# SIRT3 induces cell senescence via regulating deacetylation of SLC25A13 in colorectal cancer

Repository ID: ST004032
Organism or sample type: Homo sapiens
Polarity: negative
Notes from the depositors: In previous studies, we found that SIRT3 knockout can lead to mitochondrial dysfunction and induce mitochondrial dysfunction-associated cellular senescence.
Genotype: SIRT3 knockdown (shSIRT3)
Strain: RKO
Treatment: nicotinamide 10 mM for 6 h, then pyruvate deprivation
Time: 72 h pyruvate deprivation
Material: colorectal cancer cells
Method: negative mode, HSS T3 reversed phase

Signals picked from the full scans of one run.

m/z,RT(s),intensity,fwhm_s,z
188.091,512,1.4e6,5,-
176.037,512,1.2e6,5,-
197.901,512,3.4e5,55,-
215.867,512,3.2e5,70,-
330.166,512,2.8e5,6,-
333.090,513,1.5e6,4,1
225.896,513,6.6e5,73,-
433.014,513,3.3e5,4,-
304.133,513,2.7e5,4,-
224.920,513,2.7e5,66,-
428.112,513,2.3e5,7,-
449.202,513,2.0e5,4,-
632.941,513,1.7e5,68,-
290.033,514,3.9e5,8,-
303.064,514,3.4e5,4,-
324.844,514,2.3e5,38,-
239.902,514,2.2e5,30,-
245.059,514,2.1e5,5,-
243.032,514,2.0e5,6,-
217.864,514,1.7e5,57,-
107.023,515,1.3e6,104,-
136.050,515,1.3e6,113,-
122.034,515,1.2e6,112,-
159.064,515,1.0e6,8,-
137.034,515,7.3e5,111,-
164.045,515,6.9e5,74,-
140.045,515,6.6e5,98,-
123.018,515,6.5e5,94,-
152.045,515,6.1e5,67,-
108.018,515,6.0e5,103,-
121.039,515,4.6e5,50,-
91.028,515,4.2e5,45,-
127.049,515,3.9e5,104,-
139.049,515,3.3e5,72,-
305.859,515,2.8e5,82,-
151.049,515,2.4e5,94,-
120.018,515,2.4e5,14,-
97.002,515,2.3e5,69,-
135.018,515,2.2e5,97,-
154.060,515,2.2e5,52,-
436.171,515,2.1e5,4,-
193.072,515,2.1e5,25,-
289.118,515,1.7e5,4,-
244.064,516,8.7e5,4,-
375.085,516,8.1e5,4,-
273.090,516,2.7e5,4,-
311.851,516,2.1e5,74,-
274.111,517,1.5e6,5,-
352.852,517,5.9e5,79,-
515.180,517,5.6e5,6,1
545.190,517,2.5e5,8,-
196.893,517,1.8e5,126,-
759.176,518,9.1e5,4,1
309.855,518,5.3e5,78,-
224.055,518,4.7e5,4,-
462.190,518,3.7e5,8,-
500.169,518,3.7e5,3,-
189.039,518,3.4e5,5,-
178.976,518,2.5e5,78,-
241.118,519,8.5e5,5,-
209.917,519,2.7e5,162,-
130.013,520,4.0e5,8,-
229.027,520,3.0e5,5,-
118.013,520,2.9e5,10,-
208.060,520,2.0e5,4,-
347.090,521,1.1e6,4,-
364.150,521,2.8e5,4,-
375.085,522,1.9e6,4,-
174.954,522,5.8e5,127,-
171.010,522,3.9e5,9,-
96.958,522,3.5e5,121,-
669.290,522,3.2e5,4,-
173.055,522,2.0e5,119,-
455.785,522,1.7e5,31,-
487.185,522,1.6e5,6,-
131.069,523,4.8e5,7,-
166.060,523,3.7e5,99,-
252.087,523,2.7e5,4,-
179.935,523,2.4e5,117,-
176.045,523,1.7e5,112,-
472.101,523,1.7e5,4,-
205.934,524,3.3e5,80,-
310.949,524,2.7e5,5,-
247.117,524,2.1e5,4,-
101.923,524,1.7e5,128,-
186.112,525,1.6e6,5,-
178.049,525,1.4e6,5,-
324.898,525,2.5e5,5,-
535.116,525,2.4e5,4,-
351.917,525,2.2e5,6,-
410.873,525,2.0e5,7,-
161.883,525,1.9e5,56,-
559.206,525,1.7e5,5,-
264.943,526,1.8e6,8,1
312.071,526,9.8e5,5,-
128.016,526,9.0e5,7,-
514.323,526,5.9e5,4,-
317.936,526,5.7e5,5,-
309.941,526,5.2e5,7,-
497.333,526,4.9e5,4,-
301.158,526,4.9e5,4,-
172.006,526,3.1e5,5,-
305.946,526,2.5e5,8,-
321.108,526,2.5e5,4,-
233.005,526,2.5e5,8,-
273.947,526,2.0e5,4,-
281.946,526,1.8e5,7,-
281.933,526,1.8e5,7,-
254.914,526,1.7e5,8,-
241.072,526,1.6e5,6,-
315.921,526,1.6e5,4,-
166.963,526,1.6e5,6,-
169.990,527,8.1e5,4,-
126.000,527,7.6e5,5,-
220.953,527,2.1e5,8,-
240.050,528,1.4e6,4,-
284.076,528,6.1e5,5,-
228.050,528,5.3e5,4,-
245.040,528,2.3e5,4,-
146.034,528,2.2e5,98,-
178.061,528,2.2e5,61,-
196.060,528,1.9e5,10,-
226.071,528,1.8e5,4,-
216.875,529,1.3e6,54,-
123.945,529,6.5e5,78,-
122.892,529,6.2e5,67,-
243.898,529,5.8e5,32,-
168.885,529,4.3e5,43,-
186.896,529,4.1e5,40,-
119.023,529,3.7e5,70,-
195.904,529,2.8e5,35,-
212.883,529,2.8e5,16,-
161.874,529,2.5e5,5,-
154.049,529,2.5e5,62,-
240.901,529,2.3e5,18,-
141.911,529,2.2e5,148,-
185.864,529,2.2e5,37,-
205.071,529,2.1e5,89,-
133.039,529,2.0e5,120,-
104.926,530,6.7e5,43,-
261.069,530,4.7e5,6,-
694.092,530,2.4e5,4,-
548.145,530,1.8e5,14,-
88.986,531,1.5e6,4,-
95.023,531,9.6e5,123,-
86.023,531,6.7e5,96,-
182.055,531,2.9e5,65,-
130.013,531,2.5e5,8,-
94.003,531,2.1e5,28,-
98.034,531,2.1e5,89,-
159.028,531,2.1e5,187,-
109.002,531,2.1e5,66,-
210.051,531,1.9e5,7,-
132.028,531,1.9e5,8,-
167.044,531,1.8e5,58,-
558.229,532,1.5e6,4,1
512.224,532,1.1e6,4,1
575.220,532,9.5e5,5,1
317.080,532,8.6e5,4,-
162.029,532,1.8e5,125,-
102.921,532,1.6e5,64,-
211.873,533,5.6e5,128,-
252.915,533,4.6e5,69,-
276.086,533,4.2e5,4,-
229.936,533,2.9e5,124,-
349.176,533,2.4e5,5,-
498.782,533,2.1e5,119,-
248.921,533,2.1e5,72,-
222.912,533,1.8e5,51,-
320.885,534,1.6e5,57,-
341.834,534,1.6e5,115,-
307.855,535,1.9e6,115,-
380.156,535,1.5e6,5,-
175.061,535,3.6e5,123,-
236.929,535,3.2e5,38,-
160.050,535,2.3e5,72,-
260.077,535,1.8e5,4,-
180.917,535,1.8e5,59,-
259.021,536,1.3e6,5,-
274.858,536,2.0e5,68,-
306.858,536,1.6e5,56,-
338.829,536,1.6e5,69,-
209.044,537,2.4e5,5,-
337.996,538,8.1e5,5,-
297.826,538,2.5e5,68,-
293.991,538,2.1e5,4,-
291.990,539,4.8e5,4,-
318.027,539,2.5e5,9,-
230.102,539,2.4e5,8,-
143.033,540,5.0e5,212,-
136.039,540,3.0e5,123,-
113.059,540,2.1e5,98,-
163.023,540,2.0e5,75,-
112.021,540,1.8e5,75,-
157.060,540,1.6e5,126,-
111.007,541,1.7e5,73,-
149.023,541,1.7e5,200,-
306.075,542,1.9e6,5,1
131.069,542,1.1e6,6,-
470.158,542,6.0e5,4,-
